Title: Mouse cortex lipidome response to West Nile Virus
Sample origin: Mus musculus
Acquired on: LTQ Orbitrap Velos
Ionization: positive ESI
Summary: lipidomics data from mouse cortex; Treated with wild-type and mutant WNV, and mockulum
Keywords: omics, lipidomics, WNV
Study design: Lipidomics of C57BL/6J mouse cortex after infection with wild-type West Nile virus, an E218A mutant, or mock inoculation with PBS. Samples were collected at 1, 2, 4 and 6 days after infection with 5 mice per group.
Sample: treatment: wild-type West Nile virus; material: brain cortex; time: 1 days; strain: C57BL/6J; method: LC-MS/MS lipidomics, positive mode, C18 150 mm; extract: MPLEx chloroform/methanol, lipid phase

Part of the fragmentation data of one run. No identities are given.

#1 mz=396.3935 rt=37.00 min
peaks <- data.frame(mzs = c(144.089, 172.134, 177.876, 183.113, 192.139, 196.066, 223.050, 241.022, 263.073, 288.357, 303.093, 336.254, 339.254, 379.292),
  intensities = c(457, 389, 340, 307, 405, 607, 942, 303, 788, 462, 298, 575, 570, 1000))

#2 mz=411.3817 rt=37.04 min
peaks <- data.frame(mzs = c(109.113, 127.068, 151.133, 217.028, 257.048, 267.162, 311.385, 323.166, 326.015, 329.221, 351.230, 369.263, 393.299, 394.237),
  intensities = c(546, 336, 116, 218, 231, 682, 196, 210, 206, 200, 468, 1000, 468, 157))

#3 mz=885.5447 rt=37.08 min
peaks <- data.frame(mzs = c(341.369, 526.498, 601.386, 625.599, 700.522, 707.898, 798.553, 826.639, 828.098, 829.555, 849.490, 866.773, 867.661, 868.617),
  intensities = c(157, 70, 48, 1000, 245, 50, 346, 68, 61, 53, 88, 159, 388, 65))

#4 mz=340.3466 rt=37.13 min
peaks <- data.frame(mzs = c(213.176, 228.245, 241.257, 255.254, 256.228, 269.329, 284.322, 303.358, 304.311, 305.316, 322.308, 323.358),
  intensities = c(27, 28, 23, 27, 26, 23, 27, 27, 30, 458, 60, 1000))

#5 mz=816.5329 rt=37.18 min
peaks <- data.frame(mzs = c(341.350, 519.513, 560.227, 631.500, 639.647, 657.561, 675.674, 693.431, 718.641, 729.563, 756.125, 757.445, 773.611, 798.579),
  intensities = c(130, 169, 168, 114, 334, 300, 668, 143, 287, 166, 116, 222, 260, 1000))

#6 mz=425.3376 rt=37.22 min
peaks <- data.frame(mzs = c(217.135, 267.304, 313.100, 335.217, 340.363, 343.333, 365.258, 367.286, 368.345, 369.329, 389.297, 407.366, 408.468, 425.344),
  intensities = c(13, 13, 17, 19, 18, 30, 28, 10, 38, 36, 11, 120, 33, 1000))

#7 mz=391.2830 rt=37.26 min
peaks <- data.frame(mzs = c(121.042, 149.033, 171.017, 195.156, 247.834, 251.216, 260.814, 279.165, 305.174, 309.196, 347.054, 350.413, 363.313, 373.388),
  intensities = c(122, 705, 186, 127, 179, 118, 194, 1000, 242, 143, 169, 314, 194, 451))

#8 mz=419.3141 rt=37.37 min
peaks <- data.frame(mzs = c(71.077, 85.095, 113.126, 127.062, 141.106, 149.024, 261.042, 274.163, 275.077, 279.164, 289.084, 293.113, 307.196),
  intensities = c(44, 128, 58, 544, 79, 31, 136, 60, 1000, 30, 117, 148, 27))

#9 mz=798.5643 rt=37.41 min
peaks <- data.frame(mzs = c(184.063, 513.343, 589.390, 615.647, 657.530, 675.726, 700.461, 711.663, 739.482, 740.155, 755.667, 762.555, 780.589, 781.306),
  intensities = c(79, 25, 51, 32, 242, 44, 45, 34, 1000, 79, 56, 47, 255, 84))

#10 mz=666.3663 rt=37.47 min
peaks <- data.frame(mzs = c(199.169, 215.143, 223.051, 271.205, 279.114, 335.176, 433.153, 453.122, 509.185, 565.247, 621.310),
  intensities = c(21, 31, 46, 74, 99, 105, 68, 86, 418, 124, 1000))

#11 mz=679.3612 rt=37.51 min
peaks <- data.frame(mzs = c(233.176, 341.262, 385.132, 414.116, 423.085, 437.415, 473.349, 491.511, 506.743, 549.426, 564.352, 616.685, 632.561, 661.639),
  intensities = c(505, 495, 524, 458, 425, 490, 431, 532, 415, 635, 654, 664, 629, 1000))

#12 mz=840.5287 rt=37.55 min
peaks <- data.frame(mzs = c(91.054, 93.070, 95.085, 105.070, 107.085, 109.101, 119.085, 120.966, 124.999, 131.086, 184.073, 185.077, 207.997, 341.304),
  intensities = c(25, 29, 33, 27, 29, 40, 26, 36, 54, 34, 1000, 31, 100, 192))

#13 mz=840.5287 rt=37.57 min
peaks <- data.frame(mzs = c(184.066, 341.362, 606.480, 620.407, 655.601, 660.497, 681.646, 699.531, 742.713, 753.648, 796.589, 797.609, 804.547, 822.517),
  intensities = c(78, 156, 59, 373, 119, 116, 143, 420, 57, 83, 60, 99, 278, 1000))

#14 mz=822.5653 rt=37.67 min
peaks <- data.frame(mzs = c(125.000, 131.085, 146.981, 152.006, 184.073, 219.174, 341.305, 370.172, 384.253, 386.168, 604.334, 639.489, 663.492, 681.506),
  intensities = c(53, 26, 33, 36, 1000, 92, 53, 25, 26, 196, 74, 79, 31, 128))

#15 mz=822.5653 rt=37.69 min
peaks <- data.frame(mzs = c(183.995, 386.153, 604.401, 639.664, 681.588, 699.589, 724.643, 762.493, 763.508, 764.592, 766.577, 779.508, 786.519, 804.576),
  intensities = c(107, 138, 494, 68, 275, 168, 64, 77, 365, 83, 147, 293, 67, 1000))

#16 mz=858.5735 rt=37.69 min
peaks <- data.frame(mzs = c(120.966, 124.999, 184.073, 207.998, 509.203, 531.185, 549.197, 651.535, 673.513, 675.459, 760.431, 771.495, 799.460, 800.489),
  intensities = c(160, 22, 1000, 896, 317, 93, 65, 147, 257, 52, 45, 42, 22, 23))

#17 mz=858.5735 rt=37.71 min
peaks <- data.frame(mzs = c(207.928, 402.176, 509.282, 531.286, 651.596, 673.510, 688.536, 717.544, 719.687, 760.340, 771.469, 799.591, 800.647, 840.638),
  intensities = c(90, 39, 340, 60, 259, 1000, 32, 50, 31, 180, 680, 297, 51, 197))

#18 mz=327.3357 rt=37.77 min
peaks <- data.frame(mzs = c(95.085, 98.984, 122.999, 128.953, 153.070, 154.107, 164.920, 171.078, 174.992, 205.221, 216.987, 233.036, 251.045, 279.187),
  intensities = c(38, 1000, 31, 47, 81, 33, 76, 44, 197, 35, 35, 140, 81, 40))

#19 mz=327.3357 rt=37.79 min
peaks <- data.frame(mzs = c(133.127, 175.016, 239.105, 250.944, 267.099, 268.194, 281.303, 282.105, 285.047, 291.125, 295.359, 309.155, 310.200, 318.222),
  intensities = c(35, 62, 31, 1000, 134, 33, 169, 42, 32, 36, 44, 260, 60, 37))

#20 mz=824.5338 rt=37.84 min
peaks <- data.frame(mzs = c(167.981, 184.073, 185.076, 294.314, 341.304, 366.240, 386.171, 392.290, 433.259, 568.240, 606.344, 641.511, 665.504, 683.514),
  intensities = c(32, 1000, 68, 149, 92, 71, 46, 71, 34, 39, 56, 116, 57, 89))

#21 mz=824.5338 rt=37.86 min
peaks <- data.frame(mzs = c(184.013, 392.319, 606.453, 639.449, 665.651, 683.611, 748.617, 763.547, 765.532, 766.473, 781.535, 788.554, 806.510, 807.168),
  intensities = c(59, 62, 67, 54, 105, 207, 248, 67, 222, 41, 124, 158, 1000, 49))

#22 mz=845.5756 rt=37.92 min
peaks <- data.frame(mzs = c(146.981, 163.111, 184.073, 185.077, 219.174, 346.174, 364.186, 455.012, 470.227, 661.473, 662.481, 704.490, 786.472, 802.469),
  intensities = c(38, 356, 165, 33, 1000, 62, 225, 28, 143, 46, 394, 29, 58, 40))

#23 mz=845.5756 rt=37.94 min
peaks <- data.frame(mzs = c(219.128, 470.269, 526.353, 576.362, 632.336, 660.671, 662.585, 688.367, 744.267, 745.429, 785.798, 786.615, 802.583, 827.621),
  intensities = c(83, 81, 110, 43, 345, 54, 38, 1000, 80, 42, 60, 383, 61, 132))

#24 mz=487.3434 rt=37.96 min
peaks <- data.frame(mzs = c(206.079, 207.999, 348.337, 349.345, 386.256, 404.259, 405.283, 431.256, 469.349, 470.347, 471.377, 487.345),
  intensities = c(46, 96, 362, 26, 86, 225, 24, 26, 694, 1000, 136, 415))

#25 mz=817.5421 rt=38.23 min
peaks <- data.frame(mzs = c(457.320, 481.318, 520.537, 632.657, 676.732, 677.385, 713.776, 730.462, 757.503, 758.484, 774.523, 781.604, 785.688, 799.645),
  intensities = c(243, 296, 137, 190, 541, 163, 141, 218, 227, 167, 205, 143, 212, 1000))

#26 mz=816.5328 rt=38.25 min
peaks <- data.frame(mzs = c(184.022, 466.514, 478.337, 496.344, 631.538, 657.564, 674.540, 675.640, 729.523, 731.695, 755.529, 773.577, 780.547, 798.514),
  intensities = c(370, 288, 397, 307, 347, 270, 294, 606, 1000, 345, 275, 442, 272, 972))

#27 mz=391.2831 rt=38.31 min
peaks <- data.frame(mzs = c(113.142, 148.968, 199.930, 206.257, 222.056, 261.202, 279.201, 284.249, 332.951, 335.205, 341.341, 363.347, 373.438, 374.257),
  intensities = c(199, 1000, 42, 59, 77, 104, 723, 64, 113, 45, 32, 55, 249, 76))

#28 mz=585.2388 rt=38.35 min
peaks <- data.frame(mzs = c(211.182, 339.942, 521.508, 566.523, 568.134, 568.788),
  intensities = c(202, 145, 39, 34, 1000, 30))

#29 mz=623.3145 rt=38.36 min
peaks <- data.frame(mzs = c(147.116, 148.120, 244.996, 321.028, 322.032, 323.033, 364.175, 365.178, 377.090, 378.094, 379.096, 434.157, 435.159, 623.315),
  intensities = c(79, 56, 32, 74, 80, 52, 25, 23, 99, 187, 136, 46, 51, 1000))

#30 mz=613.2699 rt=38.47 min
peaks <- data.frame(mzs = c(243.789, 297.209, 301.310, 305.105, 329.310, 333.267, 367.425, 400.351, 443.423, 451.115, 485.357, 587.102, 592.925, 595.429),
  intensities = c(283, 309, 313, 310, 795, 884, 309, 484, 903, 313, 557, 1000, 407, 885))

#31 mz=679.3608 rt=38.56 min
peaks <- data.frame(mzs = c(273.977, 325.044, 339.200, 369.257, 422.322, 564.459, 592.281, 618.204, 623.450, 637.279, 644.779, 660.338, 661.398, 662.365),
  intensities = c(189, 299, 232, 421, 289, 349, 336, 209, 227, 254, 246, 635, 1000, 293))

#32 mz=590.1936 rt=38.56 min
peaks <- data.frame(mzs = c(96.065, 106.988, 106.994, 133.085, 154.013, 155.909, 355.416, 357.276, 465.283, 590.194),
  intensities = c(42, 36, 44, 155, 44, 38, 50, 53, 54, 1000))

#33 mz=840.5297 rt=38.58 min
peaks <- data.frame(mzs = c(91.054, 93.070, 109.101, 117.070, 120.966, 131.085, 142.026, 173.132, 184.073, 207.997, 341.304, 465.357, 633.578, 699.519),
  intensities = c(38, 48, 40, 44, 53, 43, 89, 49, 1000, 253, 395, 65, 58, 47))

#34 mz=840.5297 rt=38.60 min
peaks <- data.frame(mzs = c(184.074, 207.964, 341.322, 606.398, 655.687, 663.647, 681.568, 699.517, 753.585, 761.648, 779.637, 804.600, 822.625, 823.418),
  intensities = c(70, 72, 94, 102, 121, 117, 66, 312, 62, 41, 40, 145, 1000, 64))

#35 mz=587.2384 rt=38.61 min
peaks <- data.frame(mzs = c(211.098, 212.140, 213.168, 339.988, 341.004, 342.082, 568.318, 569.347, 570.195),
  intensities = c(128, 58, 47, 45, 38, 87, 43, 276, 1000))

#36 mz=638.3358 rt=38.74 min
peaks <- data.frame(mzs = c(581.339, 582.230, 583.259, 602.777),
  intensities = c(163, 1000, 29, 25))

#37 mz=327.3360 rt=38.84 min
peaks <- data.frame(mzs = c(98.984, 107.938, 128.952, 133.085, 155.833, 164.921, 174.992, 217.073, 233.037, 251.000, 266.988, 287.043),
  intensities = c(1000, 41, 48, 60, 40, 85, 381, 42, 113, 49, 98, 38))

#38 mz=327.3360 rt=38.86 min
peaks <- data.frame(mzs = c(174.974, 221.219, 225.272, 250.985, 253.143, 263.242, 265.215, 267.103, 268.201, 281.159, 285.132, 291.112, 309.248, 310.883),
  intensities = c(61, 22, 25, 1000, 43, 57, 27, 108, 23, 216, 23, 35, 145, 31))

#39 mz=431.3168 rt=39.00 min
peaks <- data.frame(mzs = c(170.082, 205.973, 208.926, 210.907, 226.202, 228.225, 318.897, 320.868, 348.215, 414.285, 415.154),
  intensities = c(115, 220, 69, 27, 31, 28, 240, 537, 562, 1000, 28))

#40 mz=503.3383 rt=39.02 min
peaks <- data.frame(mzs = c(163.984, 181.989, 206.082, 247.082, 248.041, 265.067, 283.169, 420.305, 460.304, 471.400, 485.380, 486.334),
  intensities = c(161, 128, 39, 1000, 163, 372, 28, 483, 23, 99, 143, 62))

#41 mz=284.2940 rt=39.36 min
peaks <- data.frame(mzs = c(128.092, 143.143, 150.097, 178.136, 192.121, 199.247, 213.145, 227.235, 247.300, 248.231, 249.216, 265.272, 266.262, 267.239),
  intensities = c(21, 22, 22, 32, 22, 21, 30, 27, 27, 552, 173, 31, 1000, 295))

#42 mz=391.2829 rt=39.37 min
peaks <- data.frame(mzs = c(71.038, 148.973, 167.062, 260.295, 261.162, 279.109, 335.142, 373.296, 374.454),
  intensities = c(149, 1000, 238, 21, 247, 960, 55, 147, 27))

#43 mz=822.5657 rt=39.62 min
peaks <- data.frame(mzs = c(183.979, 637.573, 681.526, 699.653, 763.530, 779.554, 786.545, 804.548),
  intensities = c(70, 23, 179, 75, 188, 191, 28, 1000))

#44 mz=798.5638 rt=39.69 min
peaks <- data.frame(mzs = c(104.107, 125.000, 146.981, 184.073, 294.315, 615.494),
  intensities = c(33, 53, 129, 1000, 22, 317))

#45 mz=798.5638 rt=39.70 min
peaks <- data.frame(mzs = c(184.055, 407.448, 615.589, 639.633, 657.613, 711.409, 721.451, 737.149, 738.449, 739.569, 740.403, 755.735, 780.564),
  intensities = c(95, 21, 136, 48, 160, 28, 25, 29, 46, 1000, 21, 38, 563))

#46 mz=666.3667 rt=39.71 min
peaks <- data.frame(mzs = c(215.143, 223.051, 271.205, 279.114, 335.176, 433.153, 453.121, 509.184, 565.247, 621.309),
  intensities = c(30, 62, 78, 112, 105, 77, 119, 432, 97, 1000))

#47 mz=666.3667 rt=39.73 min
peaks <- data.frame(mzs = c(565.238, 610.471, 621.321, 636.145, 648.023, 648.641),
  intensities = c(39, 25, 1000, 20, 29, 26))

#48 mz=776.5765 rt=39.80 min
peaks <- data.frame(mzs = c(183.932, 184.905, 186.036, 496.403, 537.482, 544.299, 591.589, 595.518, 635.554, 678.724, 758.667, 759.584),
  intensities = c(272, 39, 28, 20, 22, 21, 47, 24, 42, 25, 1000, 45))

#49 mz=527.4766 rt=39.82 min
peaks <- data.frame(mzs = c(386.294, 392.996, 399.388, 430.298, 437.430, 453.098, 467.450, 469.436, 481.826, 482.491, 491.327, 509.364, 510.416, 527.484),
  intensities = c(172, 51, 72, 84, 217, 58, 90, 111, 90, 208, 70, 1000, 286, 562))

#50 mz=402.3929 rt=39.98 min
peaks <- data.frame(mzs = c(118.037, 191.179, 192.026, 206.139, 229.073, 283.216, 308.902, 317.013, 323.170, 344.193, 357.331, 358.443, 366.324, 384.314),
  intensities = c(182, 91, 102, 74, 77, 1000, 101, 117, 121, 78, 399, 129, 334, 344))

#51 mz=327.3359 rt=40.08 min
peaks <- data.frame(mzs = c(98.984, 164.921, 174.992, 233.036, 250.999, 266.984),
  intensities = c(1000, 64, 291, 75, 43, 68))

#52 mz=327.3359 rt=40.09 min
peaks <- data.frame(mzs = c(139.089, 174.913, 177.154, 195.156, 197.168, 250.949, 253.191, 263.227, 267.070, 271.146, 281.239, 299.257, 309.149, 310.298),
  intensities = c(39, 120, 32, 37, 47, 1000, 36, 45, 63, 37, 244, 40, 200, 56))

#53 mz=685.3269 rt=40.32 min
peaks <- data.frame(mzs = c(300.203, 342.099, 355.102, 356.180, 360.094, 413.215, 429.104, 430.132, 596.844, 602.879, 625.508, 663.095, 667.543, 668.531),
  intensities = c(124, 154, 228, 186, 66, 89, 636, 1000, 88, 90, 157, 73, 148, 151))

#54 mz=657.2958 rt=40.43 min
peaks <- data.frame(mzs = c(204.055, 273.986, 291.951, 454.334, 459.038, 479.491, 536.621, 572.109, 587.733, 593.575, 597.566, 610.701, 624.720, 640.167),
  intensities = c(660, 1000, 678, 446, 293, 380, 304, 317, 492, 323, 491, 301, 310, 661))

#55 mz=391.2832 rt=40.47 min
peaks <- data.frame(mzs = c(149.061, 166.985, 236.086, 261.001, 279.104, 279.937, 346.061, 373.378),
  intensities = c(864, 201, 26, 229, 1000, 26, 25, 77))

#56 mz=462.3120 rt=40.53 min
peaks <- data.frame(mzs = c(124.987, 179.017, 207.018, 220.019, 236.201, 254.230, 256.213, 444.318),
  intensities = c(26, 56, 116, 309, 61, 380, 1000, 494))

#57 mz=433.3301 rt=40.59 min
peaks <- data.frame(mzs = c(99.078, 127.110, 141.053, 148.987, 208.846, 210.887, 275.139, 288.279, 289.124, 293.162, 307.152, 320.902, 322.875, 416.301),
  intensities = c(153, 722, 987, 81, 86, 83, 1000, 73, 851, 531, 340, 867, 729, 158))

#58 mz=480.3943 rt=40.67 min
peaks <- data.frame(mzs = c(417.320, 420.317, 434.344, 435.333, 462.398, 463.460),
  intensities = c(31, 27, 190, 1000, 51, 31))

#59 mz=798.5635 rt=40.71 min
peaks <- data.frame(mzs = c(183.952, 496.365, 542.488, 544.416, 615.493, 657.593, 711.679, 739.547, 755.605, 780.588),
  intensities = c(435, 22, 26, 32, 46, 76, 21, 519, 57, 1000))

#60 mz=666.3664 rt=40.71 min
peaks <- data.frame(mzs = c(215.143, 223.051, 227.200, 228.204, 271.205, 279.114, 335.176, 433.153, 453.122, 509.185, 565.247, 621.310),
  intensities = c(37, 61, 31, 27, 76, 108, 90, 80, 102, 443, 103, 1000))

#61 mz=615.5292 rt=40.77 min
peaks <- data.frame(mzs = c(358.172, 360.281, 364.362, 369.185, 416.443, 483.272, 530.003, 534.874, 543.183, 557.260, 582.097, 582.977, 597.765, 598.638),
  intensities = c(746, 671, 604, 769, 547, 630, 523, 575, 495, 635, 538, 894, 1000, 871))

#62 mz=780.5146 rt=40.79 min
peaks <- data.frame(mzs = c(183.957, 267.307, 282.331, 364.344, 417.447, 621.538, 638.749, 639.538, 649.213, 719.505, 721.628, 736.479, 737.601, 762.581),
  intensities = c(52, 74, 123, 90, 59, 95, 65, 1000, 78, 60, 95, 96, 178, 546))

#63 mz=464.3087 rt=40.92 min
peaks <- data.frame(mzs = c(181.065, 208.951, 222.059, 236.267, 237.189, 254.227, 255.321, 256.228, 257.293, 258.293, 408.370, 419.333, 446.421, 447.309),
  intensities = c(73, 77, 282, 66, 40, 468, 48, 1000, 179, 76, 34, 369, 655, 154))

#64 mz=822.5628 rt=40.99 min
peaks <- data.frame(mzs = c(183.992, 325.224, 368.160, 382.096, 386.165, 496.430, 586.348, 604.335, 681.541, 763.599, 766.542, 779.566, 804.584),
  intensities = c(109, 23, 81, 25, 71, 53, 345, 148, 80, 70, 144, 55, 1000))

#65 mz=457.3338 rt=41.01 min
peaks <- data.frame(mzs = c(170.077, 174.063, 206.021, 252.294, 318.293, 325.276, 374.221, 375.169, 439.504, 440.345, 441.209),
  intensities = c(89, 145, 201, 22, 33, 371, 498, 32, 26, 1000, 90))

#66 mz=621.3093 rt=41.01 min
peaks <- data.frame(mzs = c(147.116, 215.143, 223.051, 239.082, 244.997, 271.205, 279.114, 335.176, 377.090, 415.178, 433.153, 453.121, 509.184, 621.304),
  intensities = c(52, 85, 101, 48, 41, 176, 150, 98, 53, 77, 377, 96, 189, 1000))

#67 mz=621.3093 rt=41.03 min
peaks <- data.frame(mzs = c(241.213, 271.249, 279.110, 295.026, 313.329, 335.223, 337.224, 415.158, 433.138, 453.129, 509.179, 536.069, 565.281, 621.301),
  intensities = c(32, 50, 34, 30, 41, 51, 43, 77, 195, 25, 125, 26, 354, 1000))

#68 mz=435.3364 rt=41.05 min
peaks <- data.frame(mzs = c(127.078, 141.146, 142.083, 210.870, 276.279, 277.152, 289.118, 290.199, 291.203, 320.934, 322.138, 322.872, 324.927, 417.428),
  intensities = c(137, 135, 108, 133, 205, 246, 107, 224, 145, 374, 145, 1000, 329, 279))

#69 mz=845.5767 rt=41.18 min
peaks <- data.frame(mzs = c(219.133, 346.165, 503.542, 564.384, 632.227, 660.641, 662.556, 688.469, 704.621, 785.854, 786.513, 787.469, 802.890, 827.591),
  intensities = c(149, 104, 61, 385, 390, 65, 154, 105, 65, 113, 1000, 75, 82, 111))

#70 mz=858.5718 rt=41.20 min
peaks <- data.frame(mzs = c(207.958, 500.509, 509.211, 622.554, 651.734, 671.460, 673.554, 760.578, 771.527, 798.536, 799.739, 826.676, 840.499, 841.330),
  intensities = c(75, 30, 55, 40, 140, 29, 1000, 134, 296, 29, 44, 24, 98, 24))

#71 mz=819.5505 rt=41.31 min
peaks <- data.frame(mzs = c(297.999, 534.892, 537.468, 563.266, 627.443, 634.699, 678.756, 721.739, 759.395, 760.566, 776.322, 776.922, 801.483, 810.156),
  intensities = c(272, 285, 307, 226, 252, 224, 358, 413, 611, 514, 440, 245, 1000, 547))

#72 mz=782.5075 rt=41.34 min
peaks <- data.frame(mzs = c(184.073, 219.174, 260.164, 303.169, 346.175, 641.516),
  intensities = c(198, 1000, 467, 212, 303, 20))

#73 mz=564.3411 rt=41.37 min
peaks <- data.frame(mzs = c(219.174, 260.164, 346.175),
  intensities = c(1000, 318, 276))

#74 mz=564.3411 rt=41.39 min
peaks <- data.frame(mzs = c(219.106, 260.141, 346.136),
  intensities = c(101, 110, 1000))

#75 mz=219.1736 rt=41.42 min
peaks <- data.frame(mzs = c(71.074, 125.091, 137.129, 159.105, 163.100, 177.110, 186.059, 191.207, 201.076, 203.074),
  intensities = c(41, 151, 91, 337, 645, 210, 175, 262, 1000, 320))

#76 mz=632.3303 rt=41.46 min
peaks <- data.frame(mzs = c(163.168, 440.710, 447.258, 464.242, 522.728, 543.620, 547.022, 572.484, 576.490, 583.050, 587.929, 589.086, 613.686, 614.719),
  intensities = c(343, 446, 392, 374, 339, 294, 632, 607, 657, 308, 377, 394, 380, 1000))

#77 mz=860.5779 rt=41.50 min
peaks <- data.frame(mzs = c(653.570, 673.619, 674.917, 675.540, 762.658, 772.546, 773.542, 780.739, 800.802, 801.647, 816.059, 817.618, 842.457, 843.603),
  intensities = c(173, 69, 265, 1000, 122, 66, 402, 73, 59, 167, 80, 235, 225, 94))

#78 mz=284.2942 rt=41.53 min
peaks <- data.frame(mzs = c(142.169, 150.190, 178.094, 199.232, 227.237, 247.250, 248.194, 249.182, 265.215, 266.237, 267.229),
  intensities = c(22, 24, 23, 26, 27, 34, 547, 99, 35, 1000, 176))

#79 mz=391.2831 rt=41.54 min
peaks <- data.frame(mzs = c(129.080, 149.038, 167.069, 205.025, 227.074, 245.213, 279.278, 294.360, 317.259, 329.233, 331.295, 333.099, 368.830, 374.247),
  intensities = c(114, 568, 197, 86, 61, 160, 1000, 235, 219, 232, 136, 124, 113, 172))

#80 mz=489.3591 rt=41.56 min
peaks <- data.frame(mzs = c(206.050, 208.025, 294.305, 350.364, 388.303, 406.310, 436.425, 471.411, 472.354, 473.314),
  intensities = c(41, 68, 21, 376, 85, 251, 23, 658, 1000, 66))

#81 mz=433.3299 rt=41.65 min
peaks <- data.frame(mzs = c(85.091, 99.088, 127.086, 141.085, 149.040, 275.105, 289.107, 293.125, 307.177, 318.958, 320.890, 322.908, 415.265, 416.355),
  intensities = c(221, 98, 591, 613, 48, 863, 1000, 187, 133, 38, 262, 158, 30, 80))

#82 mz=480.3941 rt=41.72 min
peaks <- data.frame(mzs = c(97.065, 128.953, 132.884, 149.022, 171.200, 174.148, 196.129, 244.114, 321.357, 339.288, 454.507, 455.199, 480.400),
  intensities = c(11, 23, 11, 25, 12, 134, 17, 11, 16, 14, 16, 14, 1000))

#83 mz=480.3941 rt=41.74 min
peaks <- data.frame(mzs = c(339.405, 434.344, 435.317, 462.488, 463.416),
  intensities = c(24, 221, 1000, 57, 24))

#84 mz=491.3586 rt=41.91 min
peaks <- data.frame(mzs = c(208.013, 210.096, 350.340, 351.330, 352.354, 390.316, 407.346, 408.296, 446.266, 472.406, 473.382, 474.342, 475.124, 491.363),
  intensities = c(47, 59, 289, 92, 27, 78, 65, 227, 32, 271, 1000, 802, 34, 387))

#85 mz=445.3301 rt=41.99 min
peaks <- data.frame(mzs = c(106.860, 128.954, 149.023, 154.042, 169.193, 170.098, 206.073, 306.313, 341.016, 359.029, 362.260, 409.369, 428.306, 445.336),
  intensities = c(17, 26, 238, 42, 15, 36, 171, 39, 34, 48, 211, 20, 299, 1000))

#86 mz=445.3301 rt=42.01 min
peaks <- data.frame(mzs = c(139.138, 141.116, 170.066, 206.078, 240.269, 283.811, 287.215, 289.078, 307.270, 362.325, 403.110, 427.313, 428.379, 429.242),
  intensities = c(330, 89, 143, 216, 72, 39, 105, 187, 239, 467, 49, 84, 1000, 226))

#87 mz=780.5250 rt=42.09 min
peaks <- data.frame(mzs = c(184.121, 447.543, 464.119, 514.528, 621.700, 639.597, 693.631, 717.553, 718.832, 719.509, 721.505, 737.536, 762.507, 763.652),
  intensities = c(130, 48, 53, 75, 46, 1000, 74, 64, 40, 72, 78, 218, 479, 44))

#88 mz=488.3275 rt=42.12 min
peaks <- data.frame(mzs = c(207.092, 208.030, 220.041, 262.271, 264.261, 280.258, 282.245, 283.245, 350.379, 388.296, 406.301, 470.366, 471.394, 472.364),
  intensities = c(58, 56, 192, 52, 63, 150, 481, 34, 294, 61, 173, 323, 578, 1000))

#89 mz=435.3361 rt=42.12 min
peaks <- data.frame(mzs = c(98.984, 154.122, 171.149, 208.953, 210.950, 212.946, 225.148),
  intensities = c(1000, 97, 82, 49, 144, 41, 164))

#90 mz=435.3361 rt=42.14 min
peaks <- data.frame(mzs = c(127.158, 171.195, 210.924, 212.940, 225.081, 277.199, 291.204, 320.935, 321.964, 322.885, 323.915, 324.874, 417.386, 418.415),
  intensities = c(60, 52, 122, 60, 93, 82, 75, 307, 77, 1000, 75, 296, 176, 55))

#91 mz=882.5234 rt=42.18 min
peaks <- data.frame(mzs = c(696.556, 697.569, 784.680, 795.566, 824.605, 846.579, 864.623),
  intensities = c(21, 1000, 72, 108, 123, 22, 21))
